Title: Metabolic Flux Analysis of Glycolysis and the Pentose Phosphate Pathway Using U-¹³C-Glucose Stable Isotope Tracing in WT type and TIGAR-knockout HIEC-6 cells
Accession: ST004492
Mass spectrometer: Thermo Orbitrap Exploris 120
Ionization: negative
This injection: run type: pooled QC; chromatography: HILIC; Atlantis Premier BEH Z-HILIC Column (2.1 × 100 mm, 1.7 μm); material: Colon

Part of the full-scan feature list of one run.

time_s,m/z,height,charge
314,576.9409,3.0e4,-
314,686.0999,1.2e5,1
314,768.1028,5.8e4,1
314,850.1055,3.8e4,-
315,657.9461,2.4e4,-
317,924.9833,6.2e4,-
317,888.0842,5.8e4,1
317,923.9859,3.9e4,-
317,864.9616,3.5e4,1
317,952.0761,3.4e4,-
317,830.0270,2.9e4,-
317,701.9968,2.7e4,-
317,726.0413,1.4e5,1
317,678.9753,1.2e5,1
317,801.0231,1.1e5,-
317,760.9780,1.1e5,1
317,842.9804,1.1e5,1
317,802.0209,9.9e4,1
317,808.0416,9.6e4,1
317,677.9768,9.3e4,-
317,788.0687,9.0e4,1
317,595.9736,8.4e4,-
317,759.9802,8.1e4,-
317,596.9720,7.4e4,1
317,718.0210,7.2e4,-
317,841.9815,7.0e4,-
317,578.0094,6.4e4,-
317,619.9948,6.2e4,1
317,800.0247,6.0e4,-
317,883.0244,5.9e4,1
317,890.0433,5.6e4,1
317,660.0135,5.6e4,-
317,870.0707,5.6e4,1
317,782.9606,4.3e4,-
317,804.0438,4.1e4,-
317,655.9959,4.1e4,-
317,622.0465,3.9e4,-
317,577.9034,3.8e4,-
317,886.0484,3.2e4,1
317,824.0043,3.2e4,-
317,882.0254,3.2e4,-
317,766.0829,3.1e4,-
317,822.0525,3.0e4,-
317,701.9563,2.8e4,-
317,666.0205,2.8e4,-
317,700.9563,2.8e4,-
317,876.9179,2.7e4,1
317,681.9958,2.6e4,-
317,848.0781,2.4e4,-
317,742.0086,2.4e4,-
317,747.0787,2.3e4,-
317,497.9365,2.2e4,-
317,906.0097,2.1e4,-
317,657.9921,2.1e4,-
318,720.0606,1.1e5,1
318,760.0781,8.0e4,1
318,782.0609,7.2e4,1
318,762.0270,5.7e4,1
318,875.0978,4.7e4,-
318,408.0104,4.5e4,-
318,498.9349,4.2e4,-
318,576.0304,3.6e4,-
318,507.9959,3.2e4,-
318,579.9009,2.9e4,-
318,870.9922,2.4e4,-
318,868.9902,2.3e4,-
318,454.0013,5.9e4,-
318,973.0764,4.8e4,1
318,453.0035,4.7e4,-
318,787.9891,4.0e4,-
319,403.5551,1.5e5,2
319,1038.1230,1.1e5,1
319,418.0014,1.1e5,1
319,1000.1586,9.2e4,1
319,869.0927,8.9e4,1
319,709.0913,7.9e4,-
319,847.1089,7.8e4,-
319,687.1063,7.6e4,-
319,951.0926,5.7e4,1
319,421.1574,5.1e4,-
319,830.0996,4.4e4,-
319,1016.1348,2.2e4,-
319,521.9834,1.4e5,-
319,808.1176,1.3e5,-
319,392.1308,7.2e4,-
319,408.0247,4.4e4,-
319,726.0323,3.7e4,1
319,543.9655,3.2e4,-
319,691.0061,2.8e4,1
319,530.0631,2.6e4,-
319,712.9887,2.6e4,-
319,724.9561,2.3e4,-
319,852.0794,2.1e4,-
320,553.9871,1.7e5,1
320,958.0035,1.5e5,1
320,710.0560,1.3e5,-
320,578.9896,1.2e5,1
320,735.0716,1.2e5,1
320,743.0074,1.2e5,-
320,945.0494,1.1e5,1
320,711.0561,9.8e4,1
320,764.9890,9.8e4,-
320,551.9911,9.7e4,-
320,556.0100,9.5e4,-
320,577.9912,8.8e4,-
320,578.9013,8.7e4,-
320,722.0237,8.0e4,-
320,934.0227,7.8e4,-
320,519.0391,7.6e4,-
320,969.9592,7.5e4,1
320,573.9728,7.1e4,-
320,723.0222,6.7e4,1
320,951.9932,6.5e4,1
320,914.0294,6.5e4,1
320,518.0408,6.2e4,-
320,950.9938,6.1e4,-
320,721.0249,5.7e4,-
320,747.9355,5.6e4,1
320,660.9927,5.5e4,1
320,491.9574,5.4e4,1
320,520.0382,5.3e4,1
320,948.9748,5.2e4,1
320,913.0300,5.1e4,-
320,947.9766,5.0e4,-
320,917.0482,4.8e4,1
320,972.9751,4.5e4,-
320,769.9162,4.4e4,1
320,725.9546,4.3e4,1
320,968.9603,4.2e4,-
320,781.9634,3.9e4,-
320,670.0207,3.8e4,-
320,852.0071,3.8e4,1
320,925.9894,3.4e4,1
320,946.9781,3.4e4,-
320,783.9602,3.1e4,-
320,725.0329,3.0e4,-
320,393.1513,2.9e4,-
320,779.9413,2.8e4,-
320,778.9416,2.8e4,-
320,650.2140,2.7e4,-
320,406.0014,2.6e4,-
320,504.2635,2.5e4,1
320,695.9272,2.4e4,1
320,728.1507,2.2e4,-
320,960.9360,2.1e4,-
320,697.1036,1.6e5,1
320,544.0555,1.5e5,1
320,957.0057,1.5e5,-
320,566.0358,1.5e5,-
320,748.0252,1.3e5,1
320,557.0081,1.1e5,1
320,901.0720,1.1e5,1
320,910.1107,1.1e5,1
320,709.0571,9.2e4,-
320,770.0093,9.1e4,1
320,442.0730,8.9e4,-
320,939.0384,8.8e4,1
320,522.0614,7.4e4,-
320,479.0038,7.3e4,-
320,944.0504,7.1e4,-
320,747.0281,6.9e4,-
320,900.0715,6.7e4,-
320,713.0835,6.7e4,1
320,956.0065,6.4e4,-
320,769.0106,6.1e4,-
320,888.1189,5.9e4,1
320,648.0390,5.8e4,-
320,757.0555,5.3e4,-
320,973.9789,5.2e4,1
320,682.9738,5.0e4,1
320,464.0552,5.0e4,-
320,926.0834,4.6e4,1
320,490.9589,4.3e4,-
320,904.0947,3.7e4,-
320,681.9759,3.4e4,-
320,851.0092,3.3e4,-
320,938.9523,3.0e4,-
320,873.9896,2.9e4,1
320,655.0716,2.9e4,-
320,839.0549,2.6e4,-
320,668.0263,2.6e4,-
320,756.9610,2.5e4,1
320,566.0110,2.5e4,-
320,886.9448,2.4e4,1
320,824.1049,2.2e4,-
320,694.9307,2.2e4,-
321,457.0237,4.5e4,-
321,633.0904,4.3e4,-
321,659.9935,3.7e4,-
321,932.0949,3.1e4,-
321,863.9625,2.4e4,-
321,549.0001,1.3e5,1
321,527.0191,1.2e5,1
321,718.0341,9.8e4,1
321,526.0206,9.4e4,-
321,740.0169,9.2e4,1
321,548.0020,8.7e4,-
321,752.9711,7.8e4,1
321,909.0494,7.2e4,1
321,751.9727,6.7e4,-
321,730.9885,6.6e4,-
321,514.0664,6.5e4,-
321,717.0358,6.5e4,-
321,922.0043,6.0e4,-
321,729.9906,5.5e4,-
321,921.0053,5.2e4,-
321,705.0801,5.0e4,-
321,739.0186,5.0e4,-
321,454.0014,4.8e4,-
321,464.0861,4.5e4,-
321,560.9557,4.2e4,-
321,942.9889,3.9e4,-
321,457.0665,3.5e4,1
321,595.1969,3.5e4,-
321,617.1783,3.2e4,-
321,683.0989,2.9e4,-
321,564.9744,2.7e4,-
321,727.0627,2.6e4,-
321,526.0868,2.4e4,-
321,538.9738,2.4e4,-
321,944.9866,2.4e4,-
322,536.0466,7.4e4,1
322,441.0482,4.1e4,-
322,536.0055,3.8e4,-
322,492.0697,2.9e4,-
322,618.0084,2.6e4,-
322,513.0028,2.5e4,-
322,645.0176,2.4e4,-
322,523.0503,2.3e4,-
322,535.0065,2.1e4,-
322,426.9907,3.4e4,1
322,747.2679,3.3e4,1
322,414.0369,3.0e4,-
322,425.9926,2.8e4,-
322,534.9848,2.8e4,-
322,507.9955,2.8e4,-
322,439.9859,2.6e4,1
322,426.9633,2.3e4,-
322,533.9861,2.1e4,-
322,393.1009,2.1e4,-
323,508.9941,3.9e4,-
323,494.9782,3.0e4,1
323,412.9748,2.7e4,-
323,493.9796,2.3e4,-
323,411.9768,2.1e4,-
326,447.0346,2.8e4,1
327,633.0358,2.4e4,-
328,469.0291,3.1e4,1
328,645.9902,2.6e4,1
328,410.9872,2.9e4,-
328,457.9397,2.5e4,1
329,576.9409,3.3e4,1
329,668.9530,2.5e4,-
329,682.9086,2.2e4,1
329,669.9520,2.2e4,-
329,480.9849,1.0e5,-
329,562.9880,4.0e4,-
329,658.9444,2.3e4,-
329,399.9795,7.4e4,-
329,398.9817,5.1e4,-
329,563.9869,4.6e4,1
329,681.9088,2.2e4,-
329,551.0324,3.0e4,-
330,575.9426,3.3e4,-
331,657.9461,2.3e4,-
331,391.0944,2.2e4,-
332,412.1459,6.9e4,-
333,814.0431,1.6e5,-
333,848.9792,8.7e4,1
333,782.9502,6.5e4,1
333,698.9689,5.5e4,-
333,896.0462,5.4e4,-
333,781.9530,4.9e4,-
333,791.9786,4.8e4,-
333,462.1716,4.1e4,-
333,500.0971,4.0e4,-
333,839.0498,3.8e4,1
333,502.1654,3.4e4,-
333,908.0028,3.2e4,-
333,930.9812,2.9e4,-
333,537.1005,2.8e4,-
333,713.0324,2.5e4,-
333,789.9584,2.4e4,-
334,959.5544,1.6e5,2
334,666.0146,1.4e5,-
334,826.9962,1.4e5,1
334,766.9756,1.4e5,-
334,656.0166,1.2e5,-
334,942.5836,1.2e5,2
334,667.0098,1.2e5,2
334,724.0464,1.2e5,2
334,767.9742,1.2e5,1
334,765.9773,1.1e5,-
334,684.9703,1.0e5,1
334,825.9971,9.6e4,-
334,686.0140,9.5e4,-
334,683.9740,9.5e4,2
334,954.0767,9.5e4,2
334,673.9830,8.6e4,-
334,1027.5849,8.3e4,-
334,982.0362,8.2e4,2
334,769.9990,7.9e4,-
334,650.5390,7.8e4,-
334,720.9511,7.7e4,1
334,658.0228,7.0e4,-
334,888.0845,6.8e4,-
334,949.5636,6.6e4,-
334,964.5666,6.5e4,-
334,688.0661,6.5e4,1
334,735.0362,5.8e4,2
334,699.0234,5.7e4,-
334,970.5479,5.6e4,2
334,792.0490,5.2e4,-
334,580.1075,5.2e4,-
334,705.0044,5.1e4,-
334,908.9998,4.9e4,1
334,678.4942,4.8e4,-
334,779.9311,4.5e4,1
334,778.9336,4.2e4,-
334,789.9984,4.2e4,-
334,847.9830,4.2e4,-
334,763.4928,4.0e4,-
334,694.0101,4.0e4,2
334,827.9081,3.9e4,-
334,435.9584,3.9e4,-
334,1000.0068,3.9e4,-
334,993.0273,3.8e4,1
334,446.9643,3.5e4,-
334,946.9555,3.4e4,-
334,966.5335,3.3e4,-
334,719.4962,3.2e4,-
334,942.9395,3.1e4,-
334,943.9348,3.0e4,-
334,675.4897,2.9e4,-
334,392.9765,2.8e4,-
334,538.0989,2.7e4,-
334,826.9144,2.7e4,-
334,1024.9700,2.6e4,-
334,723.0126,2.6e4,-
334,716.4907,2.5e4,-
334,842.9731,2.5e4,-
334,802.9499,2.4e4,-
334,688.5333,2.3e4,-
334,912.0179,2.2e4,-
334,832.9895,1.3e5,1
334,639.5485,1.2e5,-
334,647.0331,1.0e5,2
334,730.5241,9.7e4,2
334,968.0460,9.2e4,-
334,876.9518,9.1e4,1
334,836.0078,8.5e4,1
334,990.0276,8.2e4,-
334,853.9702,8.2e4,-
334,1038.5759,8.0e4,-
334,741.5113,7.0e4,2
334,863.9941,6.3e4,-
334,617.0580,6.1e4,2
334,760.9667,6.1e4,1
334,817.0619,5.8e4,1
334,826.5119,5.4e4,-
334,673.4850,5.2e4,-
334,730.0246,5.2e4,-
334,830.0189,4.7e4,1
334,1012.0144,4.7e4,-
334,699.9704,4.7e4,-
334,910.0652,4.4e4,-
334,860.9355,4.3e4,1
334,759.9715,4.2e4,-
334,988.5157,4.1e4,-
334,536.1031,3.9e4,-
334,697.9714,3.9e4,-
334,662.4935,3.9e4,-
334,754.0223,3.8e4,-
334,972.5511,3.5e4,-
334,733.9582,3.2e4,-
334,952.2083,2.9e4,-
334,784.0258,2.8e4,-
334,808.0229,2.6e4,-
335,842.0147,1.6e5,1
335,854.9717,1.5e5,1
335,831.9880,7.8e4,-
335,763.9911,6.9e4,-
335,838.0474,6.5e4,-
335,875.9530,4.5e4,-
335,400.9763,4.3e4,-
335,691.0379,4.2e4,-
335,804.9342,4.1e4,-
335,815.0457,4.1e4,-
335,946.0026,3.9e4,-
335,752.5053,3.7e4,-
335,857.9880,3.7e4,-
335,719.9529,3.1e4,-
335,939.9901,3.0e4,-
335,898.9349,2.6e4,-
335,889.9536,2.4e4,-
335,770.9918,2.3e4,-
335,504.2637,2.3e4,-
335,782.2604,4.5e4,-
335,742.2149,4.3e4,-
335,783.2419,3.6e4,-
